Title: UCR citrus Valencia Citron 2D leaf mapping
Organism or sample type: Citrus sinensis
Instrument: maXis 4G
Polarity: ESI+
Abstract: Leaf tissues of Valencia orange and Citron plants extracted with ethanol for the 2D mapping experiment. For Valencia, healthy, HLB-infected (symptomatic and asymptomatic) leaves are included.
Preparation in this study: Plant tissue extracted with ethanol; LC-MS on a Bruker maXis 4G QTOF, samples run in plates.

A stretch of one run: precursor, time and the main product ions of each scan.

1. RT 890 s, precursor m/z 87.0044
77.003|29
87.003|100

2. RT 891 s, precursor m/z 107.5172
77.998|7
86.007|100
87.004|47
95.008|16
96.010|12
97.007|4
97.957|11
105.999|6
106.012|9

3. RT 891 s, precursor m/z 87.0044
86.006|100
86.957|10
87.003|39
87.055|9

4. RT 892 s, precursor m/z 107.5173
77.000|4
78.002|13
82.000|8
85.976|14
86.008|100
87.004|34
88.955|9
89.013|10
94.989|9
95.011|53
96.007|15
97.008|9
97.955|5
98.018|12
101.138|7
104.011|13
105.015|6

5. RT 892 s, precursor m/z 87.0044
86.006|100
86.506|15
86.958|12
87.006|15

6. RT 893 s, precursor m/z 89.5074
86.008|6
87.005|100

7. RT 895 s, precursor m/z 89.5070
86.007|7
87.004|100

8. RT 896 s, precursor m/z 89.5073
77.999|6
87.004|100

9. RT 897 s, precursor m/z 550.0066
115.961|31
131.974|10
133.969|17
184.950|5
258.079|5
321.929|6
428.433|5
433.950|5
488.761|5
499.739|8
501.274|6
504.733|5
526.993|100
527.491|31
527.988|5
538.501|5
539.002|15
545.958|7

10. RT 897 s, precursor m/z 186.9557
114.968|23
117.945|17
117.977|26
118.942|44
119.950|25
121.963|15
125.959|15
129.945|23
135.944|20
141.959|17
145.928|57
153.962|28
156.977|27
159.949|15
163.939|50
179.983|14
181.924|15
181.948|100

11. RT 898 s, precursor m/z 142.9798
84.956|12
90.946|7
97.968|100
113.965|60
114.965|9
115.977|7
116.970|17
118.942|19
121.967|9
122.023|26
122.969|11
126.972|9
126.999|7
128.938|8
131.972|51
133.981|7
136.957|7
140.030|13

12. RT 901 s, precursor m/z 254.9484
84.960|8
133.912|7
168.921|8
186.934|19
195.913|16
201.945|12
204.948|11
213.923|100
214.917|9
229.051|9
231.933|45
233.936|12
234.951|10
236.913|7
236.934|9
249.907|7
252.957|8
253.138|7
